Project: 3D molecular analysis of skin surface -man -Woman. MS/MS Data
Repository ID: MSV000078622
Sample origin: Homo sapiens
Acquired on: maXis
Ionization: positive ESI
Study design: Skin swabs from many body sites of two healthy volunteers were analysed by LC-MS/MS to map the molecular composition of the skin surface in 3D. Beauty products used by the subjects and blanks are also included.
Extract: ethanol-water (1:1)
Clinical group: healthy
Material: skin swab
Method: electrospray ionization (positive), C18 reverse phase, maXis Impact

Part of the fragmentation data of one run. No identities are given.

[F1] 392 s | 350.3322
```
76.879 656
137.131 469
207.093 422
214.918 547
232.136 469
257.937 703
261.076 578
262.947 813
264.962 453
276.146 969
285.188 875
306.953 641
309.157 516
326.138 782
328.118 1000
332.323 625
348.831 782
```

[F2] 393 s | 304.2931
```
167.154 804
194.928 678
202.089 839
205.809 714
219.178 482
220.911 304
227.050 518
234.066 1000
246.841 625
250.283 929
262.964 625
277.040 500
287.255 910
```

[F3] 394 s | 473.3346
```
158.932 456
166.068 588
210.232 676
245.149 515
270.972 397
283.122 426
284.997 426
339.150 691
358.962 1000
367.164 632
367.206 897
371.236 441
388.947 544
435.384 456
437.300 559
441.263 573
441.773 662
463.260 456
471.229 706
471.275 794
471.335 706
471.378 765
```

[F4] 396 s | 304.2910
```
79.954 405
82.082 311
91.870 514
170.997 689
211.209 432
261.179 500
277.345 1000
279.148 595
289.225 419
```

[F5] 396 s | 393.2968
```
155.002 627
174.137 686
204.060 706
204.860 647
284.933 529
291.960 627
293.219 843
303.871 647
308.185 667
319.281 431
327.934 627
337.232 647
351.748 196
352.057 373
353.268 726
359.894 863
368.339 726
369.191 706
372.191 883
373.244 431
391.192 1000
391.230 902
```

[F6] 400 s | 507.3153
```
111.044 812
111.119 828
112.051 734
133.087 734
141.161 891
144.046 875
144.077 875
155.062 750
167.072 812
178.864 844
179.788 688
180.218 688
200.866 734
265.163 750
304.899 750
315.010 734
355.340 1000
413.187 844
421.225 672
475.249 781
502.345 703
504.417 812
```

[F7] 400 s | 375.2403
```
153.054 935
172.078 348
212.013 978
230.248 782
241.214 413
255.922 695
277.912 456
295.226 957
305.205 761
317.062 891
327.991 935
333.147 717
355.212 957
358.302 565
370.895 435
373.163 1000
373.348 913
```

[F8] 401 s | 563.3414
```
287.174 460
301.842 620
318.997 450
335.695 700
361.076 690
380.011 620
421.270 440
431.791 670
440.932 620
444.869 470
462.477 550
520.332 440
560.562 580
560.647 550
560.878 440
561.255 490
561.349 1000
561.387 610
```

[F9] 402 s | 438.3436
```
132.102 1000
133.085 290
180.109 260
193.093 313
195.100 99
220.087 92
232.127 344
243.848 69
300.919 260
309.279 427
318.308 267
351.210 366
357.132 76
358.280 176
358.411 107
375.227 298
388.041 84
395.232 206
398.229 344
403.197 260
435.301 443
436.251 680
```

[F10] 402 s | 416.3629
```
114.059 506
114.097 482
149.021 543
159.909 420
267.195 469
284.265 568
293.171 568
297.281 272
304.951 370
311.297 1000
325.233 494
330.064 531
331.123 444
331.997 333
333.140 580
346.227 642
356.113 469
357.090 482
357.148 543
400.484 346
413.257 457
414.265 383
```

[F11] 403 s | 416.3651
```
79.972 83
114.095 68
132.108 71
135.113 64
151.115 83
158.932 73
187.152 80
226.891 92
230.783 80
265.001 61
311.292 177
321.072 94
326.936 71
333.156 59
345.905 71
351.147 59
372.987 85
375.173 76
404.108 102
413.350 64
414.277 87
416.371 1000
```

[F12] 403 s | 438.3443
```
111.124 887
130.970 566
135.007 585
165.094 717
199.121 1000
218.984 773
232.995 396
256.205 491
267.140 830
288.921 472
295.209 622
315.148 491
348.025 679
351.192 622
375.003 453
376.713 604
390.959 755
410.381 679
415.266 491
417.255 925
421.298 698
436.364 622
```

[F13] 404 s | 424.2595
```
97.102 800
187.872 800
197.135 873
216.921 927
253.206 618
258.020 782
299.141 509
321.076 527
324.329 455
327.768 654
333.017 691
345.180 764
362.295 855
367.259 673
382.217 746
384.181 691
385.301 782
404.016 600
404.220 673
409.265 582
414.192 636
421.915 1000
```

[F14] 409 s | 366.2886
```
213.040 326
220.799 347
221.145 388
293.198 286
351.285 245
366.293 1000
```

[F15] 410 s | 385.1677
```
101.906 583
113.138 233
193.248 400
207.070 867
232.846 433
249.219 383
263.076 217
321.921 917
333.162 533
339.047 400
378.197 283
378.913 383
383.183 500
383.222 1000
383.315 416
```

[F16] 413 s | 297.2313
```
95.089 839
109.104 1000
211.084 857
233.232 929
240.241 661
243.224 929
254.202 536
257.250 1000
258.254 482
279.237 482
290.947 107
```

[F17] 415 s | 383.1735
```
169.133 477
235.197 446
243.789 661
248.275 646
262.035 308
266.928 400
269.216 354
290.177 892
297.096 554
300.136 415
305.810 554
315.003 554
322.264 600
323.277 338
324.304 738
326.296 462
364.214 707
381.179 354
381.214 600
381.311 523
381.367 1000
```

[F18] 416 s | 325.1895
```
129.127 459
135.004 635
169.182 189
221.939 581
223.108 500
238.154 257
245.891 622
260.044 689
263.015 608
267.852 581
280.256 541
281.069 635
285.280 1000
285.921 122
301.271 473
308.324 162
309.836 459
323.262 514
323.287 568
```

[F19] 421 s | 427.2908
```
109.102 534
152.051 621
233.069 456
233.193 495
245.891 476
249.276 349
258.133 282
280.226 349
311.297 282
324.322 262
328.233 301
332.012 398
339.077 349
365.210 330
366.672 320
370.049 437
385.157 534
387.755 427
391.668 456
420.755 602
425.215 1000
425.277 330
```

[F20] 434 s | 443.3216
```
105.074 709
174.073 818
195.167 545
201.863 782
208.941 1000
252.165 564
262.973 545
275.928 745
295.264 963
303.344 745
312.311 654
316.081 618
344.699 527
383.268 800
395.917 745
407.319 709
423.007 618
435.903 782
437.828 636
441.262 509
441.294 636
441.347 873
```

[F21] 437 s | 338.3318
```
97.067 667
111.113 737
171.135 877
198.187 509
209.189 667
211.197 491
219.211 1000
225.257 842
227.220 772
237.261 544
239.865 772
240.235 632
248.934 544
251.238 632
258.251 561
270.975 579
279.317 877
296.297 596
303.301 895
304.309 649
321.316 667
321.779 351
```

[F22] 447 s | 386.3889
```
89.977 282
229.187 282
249.132 317
256.782 310
263.874 268
296.150 373
319.100 451
324.361 303
333.162 366
338.322 275
338.379 599
344.913 317
346.134 310
350.368 246
356.218 246
359.158 289
361.950 239
364.027 211
368.385 1000
369.390 838
369.402 570
384.208 204
```

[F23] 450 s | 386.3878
```
97.969 130
252.150 167
253.191 134
254.726 188
272.067 151
274.074 134
275.958 125
297.711 226
324.363 222
324.917 230
329.727 159
338.335 125
338.381 163
339.373 176
350.368 117
365.724 176
368.106 167
368.390 883
384.099 197
384.194 1000
384.278 142
384.723 234
```

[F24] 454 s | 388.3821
```
133.963 429
149.023 429
213.107 386
214.050 311
223.787 370
233.929 344
243.106 462
286.248 353
289.838 395
296.332 832
297.333 639
321.871 260
331.127 336
338.373 395
338.743 420
344.980 235
347.234 328
368.384 597
369.310 269
369.391 328
383.167 386
386.397 1000
```

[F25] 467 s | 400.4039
```
190.959 506
220.217 57
221.157 575
248.736 402
265.951 471
266.938 552
283.258 540
293.171 575
316.878 310
338.373 448
352.397 460
352.427 264
377.312 483
382.409 597
383.403 1000
384.044 138
398.237 609
398.805 414
```

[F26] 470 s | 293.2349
```
107.964 87
111.052 56
121.887 65
160.035 115
160.134 1000
161.031 91
161.137 177
226.909 65
257.260 42
273.188 87
273.215 177
274.222 58
279.963 42
291.118 83
291.239 93
```

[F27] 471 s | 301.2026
```
107.091 263
125.133 219
146.125 239
152.161 195
165.893 176
184.886 254
199.169 283
201.185 224
231.101 234
236.165 127
240.243 219
257.247 639
258.040 195
258.219 190
258.250 1000
259.263 273
259.778 68
261.182 112
```

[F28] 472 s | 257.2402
```
97.104 407
103.077 453
117.088 477
121.106 709
123.118 500
125.140 651
131.109 372
139.147 1000
153.941 639
167.144 511
173.150 500
187.174 535
190.008 535
201.187 523
209.212 523
215.198 465
219.193 372
219.217 407
221.231 395
237.227 663
253.840 384
255.177 535
```

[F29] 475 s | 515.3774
```
140.915 792
197.815 542
253.175 681
254.138 819
264.929 625
311.326 722
344.747 597
381.299 1000
389.088 570
403.904 639
429.193 472
475.236 736
481.250 486
481.359 556
506.659 486
507.268 514
507.353 639
511.544 736
512.341 514
512.828 653
513.279 694
513.508 889
```

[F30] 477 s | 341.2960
```
162.913 52
168.115 34
175.036 78
223.192 62
227.908 129
244.993 50
245.058 70
251.897 48
285.279 81
296.908 72
301.213 52
319.281 109
319.366 34
330.686 58
339.164 52
339.210 78
339.245 66
339.286 1000
```

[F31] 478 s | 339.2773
```
146.965 871
173.014 685
190.101 741
205.196 759
210.219 93
239.243 445
244.106 796
244.296 630
248.968 833
249.034 1000
265.253 482
292.238 555
303.313 759
319.011 722
321.233 926
322.132 1000
323.079 555
330.943 944
337.177 611
337.250 537
```

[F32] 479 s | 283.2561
```
107.085 519
125.093 317
135.118 365
139.109 433
149.139 327
151.147 346
157.123 394
167.149 1000
191.176 539
200.212 414
209.826 173
215.134 212
216.936 346
223.168 356
242.151 394
244.131 452
247.244 942
263.228 346
265.249 365
266.256 308
281.166 346
281.196 385
```

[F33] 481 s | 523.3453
```
133.078 370
155.104 959
188.046 603
236.168 479
311.182 507
323.229 507
337.199 466
381.305 904
424.354 479
438.303 534
441.011 671
443.686 438
456.946 616
469.944 740
476.217 562
478.264 520
479.375 411
486.960 562
499.300 671
520.640 794
521.271 616
521.342 1000
```

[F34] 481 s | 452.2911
```
227.061 209
230.982 280
261.182 225
285.124 220
325.326 225
329.167 209
335.301 220
373.228 181
381.296 1000
381.346 187
381.455 192
382.294 352
383.309 214
403.304 236
412.229 181
434.242 225
449.211 214
449.279 198
449.338 401
449.819 286
450.275 198
450.304 198
```

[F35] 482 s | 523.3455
```
109.102 260
155.101 347
155.861 300
162.908 313
227.121 247
286.278 247
339.281 253
381.301 327
387.284 260
409.152 240
434.180 327
455.234 240
484.228 300
487.703 327
498.792 307
499.268 300
509.387 413
520.327 367
521.095 267
521.176 293
521.339 1000
521.417 240
```

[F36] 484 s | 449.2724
```
226.121 97
243.945 73
252.877 84
287.910 99
306.218 86
313.004 86
315.226 76
329.092 130
361.220 80
365.157 130
368.205 76
372.119 95
381.195 73
381.299 1000
382.299 225
383.300 114
403.288 91
411.220 95
447.105 76
447.135 89
447.338 102
449.275 99
```

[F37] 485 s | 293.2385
```
82.952 162
142.123 154
151.022 228
160.136 1000
161.140 328
191.815 135
226.952 116
231.152 147
235.909 232
275.713 197
275.796 46
284.987 116
291.139 166
```

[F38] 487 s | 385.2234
```
91.056 327
135.002 280
145.099 402
153.934 327
164.854 280
177.167 290
215.058 290
223.180 290
267.276 243
287.127 411
313.102 271
315.000 355
315.215 299
315.696 439
316.234 336
328.940 308
346.223 308
369.379 430
370.117 224
382.303 327
383.296 1000
```

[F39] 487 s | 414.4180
```
123.113 250
133.110 270
135.115 235
136.112 200
207.136 285
229.199 250
241.189 210
257.235 205
278.772 200
316.294 210
351.930 245
352.386 220
353.055 240
353.392 215
366.119 220
371.155 205
387.801 215
395.364 480
396.285 215
396.380 255
396.421 1000
412.367 190
```

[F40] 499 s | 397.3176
```
87.953 196
135.004 935
195.064 783
214.956 935
247.764 1000
270.985 522
284.822 826
337.766 587
357.139 652
358.317 783
378.042 739
379.309 957
393.856 652
395.308 804
```

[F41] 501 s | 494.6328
```
144.080 511
274.173 587
276.157 522
281.173 478
352.738 489
353.306 500
354.305 1000
357.226 468
362.928 446
401.999 402
406.945 489
443.293 478
482.277 500
484.360 500
484.562 435
485.359 544
487.325 435
491.340 413
491.556 533
492.223 598
492.269 641
492.815 663
```

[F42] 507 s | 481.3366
```
141.003 1000
167.116 875
211.142 804
245.224 840
311.288 661
313.388 643
337.360 697
359.113 679
361.163 857
368.217 697
389.296 893
411.305 715
413.289 786
417.882 697
423.941 732
429.812 697
435.371 875
467.373 661
468.368 840
473.052 661
479.199 786
479.335 947
```

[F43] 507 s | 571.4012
```
109.104 369
173.083 377
199.121 410
219.131 369
241.932 344
267.267 647
268.280 336
285.281 508
286.275 467
288.157 434
419.181 320
419.262 516
463.235 344
531.376 418
567.363 344
568.396 615
568.492 393
568.691 484
569.303 524
569.309 1000
569.342 385
569.864 410
```

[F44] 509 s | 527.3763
```
123.083 406
130.004 323
161.051 301
252.880 353
293.894 248
331.975 293
340.166 308
416.983 293
423.887 353
456.271 323
471.370 361
497.384 248
511.793 398
512.396 278
523.273 256
524.356 707
524.369 556
524.859 1000
525.242 301
525.282 819
525.289 353
525.365 797
```

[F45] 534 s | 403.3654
```
133.084 1000
135.014 333
140.073 238
151.097 691
152.103 302
181.195 159
183.204 254
253.282 341
265.972 326
270.987 532
297.326 103
326.691 48
334.828 476
342.275 373
348.129 238
385.356 135
401.217 365
```

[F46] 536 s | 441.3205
```
145.061 390
214.790 746
237.038 271
259.910 441
270.975 661
332.781 441
349.925 559
371.949 762
381.327 458
406.717 203
412.973 661
423.441 508
429.024 407
438.241 678
438.783 1000
439.137 661
439.316 729
439.345 695
```

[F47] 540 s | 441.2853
```
82.001 107
109.081 113
135.003 122
199.894 169
214.939 101
227.947 101
261.291 89
265.993 89
306.895 169
308.961 101
315.159 131
357.297 92
366.969 134
374.260 148
382.708 187
387.104 107
406.219 110
436.219 107
438.358 119
439.175 134
439.238 113
439.336 1000
```

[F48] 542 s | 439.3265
```
111.882 282
134.958 246
153.157 251
264.939 222
297.155 210
299.757 246
303.154 186
306.887 251
311.021 204
349.337 204
351.113 311
351.248 198
368.209 174
371.152 251
378.302 222
380.748 216
390.408 156
392.862 287
393.675 264
400.145 162
437.180 246
437.235 1000
```

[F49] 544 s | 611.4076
```
174.089 174
199.990 187
226.953 174
255.937 204
270.979 379
306.904 247
344.932 200
374.122 179
389.257 230
446.327 226
474.942 549
541.911 200
573.509 251
574.391 217
582.466 281
589.905 302
607.425 179
608.386 306
609.387 1000
609.531 221
609.732 196
609.889 323
```

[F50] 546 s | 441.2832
```
100.082 482
118.945 289
163.007 723
226.948 470
257.142 398
290.109 458
359.045 398
372.152 277
381.300 410
396.828 361
410.736 614
421.441 181
428.448 422
438.241 361
438.908 446
439.150 361
439.235 374
439.345 1000
439.356 554
```

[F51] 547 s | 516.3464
```
106.955 342
122.102 521
135.002 1000
156.988 453
158.965 376
226.952 350
242.927 470
243.946 410
264.926 291
312.994 385
315.000 299
362.924 368
363.932 479
430.914 308
447.219 291
447.922 368
451.349 316
463.762 419
513.329 419
514.330 316
514.415 727
514.475 333
```

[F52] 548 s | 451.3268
```
162.997 682
192.969 650
216.198 524
221.219 666
226.217 650
309.238 508
315.191 317
318.028 460
368.137 301
371.164 650
380.772 95
381.307 1000
384.907 428
400.090 762
413.261 428
446.361 381
449.094 539
449.174 635
449.261 492
449.360 317
449.390 698
```

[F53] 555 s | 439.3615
```
164.157 147
170.116 85
176.945 143
216.917 101
220.944 160
243.094 91
243.945 130
261.211 163
270.321 169
270.966 104
271.084 121
288.346 143
303.008 95
370.163 179
372.161 147
381.296 88
397.237 137
406.223 114
421.245 130
437.163 130
437.235 1000
437.303 147
```

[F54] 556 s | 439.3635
```
90.978 151
135.005 173
145.140 210
216.922 187
224.971 183
226.951 164
238.834 224
287.236 178
296.127 224
298.226 155
355.652 128
357.140 164
369.877 205
371.152 155
393.261 164
415.473 201
426.001 137
432.251 183
436.980 155
437.236 1000
437.292 137
437.354 123
```

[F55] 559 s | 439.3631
```
170.963 148
173.051 176
183.851 172
206.089 133
266.984 211
270.966 121
273.824 168
300.989 106
305.167 184
307.780 109
315.799 121
328.861 164
338.743 258
371.148 156
385.431 172
434.986 117
436.269 145
436.304 242
436.810 172
437.105 129
437.235 1000
437.354 160
```

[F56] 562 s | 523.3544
```
127.096 91
166.096 64
238.997 93
252.881 85
261.797 64
264.266 70
275.063 68
304.983 76
307.162 72
350.968 74
422.295 76
423.302 76
430.923 74
453.173 68
479.293 68
514.692 109
520.333 78
520.396 82
520.478 78
521.168 76
521.303 66
521.380 1000
```

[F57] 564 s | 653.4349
```
107.968 553
135.005 600
165.018 553
226.953 1000
257.909 518
271.986 577
292.174 577
311.931 612
317.903 518
362.914 506
378.898 541
382.989 506
404.925 506
515.898 518
585.468 600
610.927 518
618.927 624
620.854 683
627.442 530
631.376 659
632.122 600
650.420 553
```

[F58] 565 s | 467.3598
```
217.259 258
226.966 392
264.787 242
265.957 367
270.982 408
315.014 400
318.848 358
329.255 317
329.930 300
330.954 350
332.019 292
333.188 242
333.973 375
338.161 292
362.928 267
396.920 242
425.939 308
426.169 342
451.235 400
464.199 275
464.307 1000
467.363 933
```

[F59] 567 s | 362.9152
```
121.104 98
152.909 89
158.025 98
158.965 132
159.967 132
189.083 43
204.968 80
219.235 63
226.951 1000
227.062 32
227.960 103
229.115 34
292.361 98
295.928 83
295.956 83
298.027 118
298.329 29
357.425 98
361.113 89
361.145 244
361.342 66
```

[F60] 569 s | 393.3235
```
105.021 278
173.075 907
205.881 241
217.080 778
226.966 870
243.951 685
251.929 870
256.964 445
266.789 611
266.978 648
267.316 759
286.774 259
296.240 759
338.985 740
360.978 889
383.035 278
388.872 426
391.212 1000
```

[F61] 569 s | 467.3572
```
89.060 316
197.980 337
204.797 326
206.247 358
265.962 379
270.972 600
276.041 390
315.672 316
320.346 411
346.097 316
362.924 347
389.214 358
406.324 390
454.059 316
454.699 305
464.195 358
464.474 358
465.156 326
465.199 411
465.259 368
465.366 1000
465.401 421
```

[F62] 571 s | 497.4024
```
90.978 87
158.980 81
162.801 90
226.954 1000
227.068 87
227.167 87
268.094 87
270.318 124
286.130 96
294.957 90
324.401 140
359.019 98
362.928 229
407.006 83
433.219 92
455.307 90
479.459 85
490.168 90
494.555 105
495.236 96
495.287 92
495.410 203
```

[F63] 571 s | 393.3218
```
208.959 982
226.957 778
227.965 685
240.115 667
256.960 1000
265.967 741
285.693 926
287.276 741
287.843 704
289.097 815
307.159 648
327.228 148
330.190 407
355.156 574
357.395 667
372.246 482
373.033 667
376.138 370
```
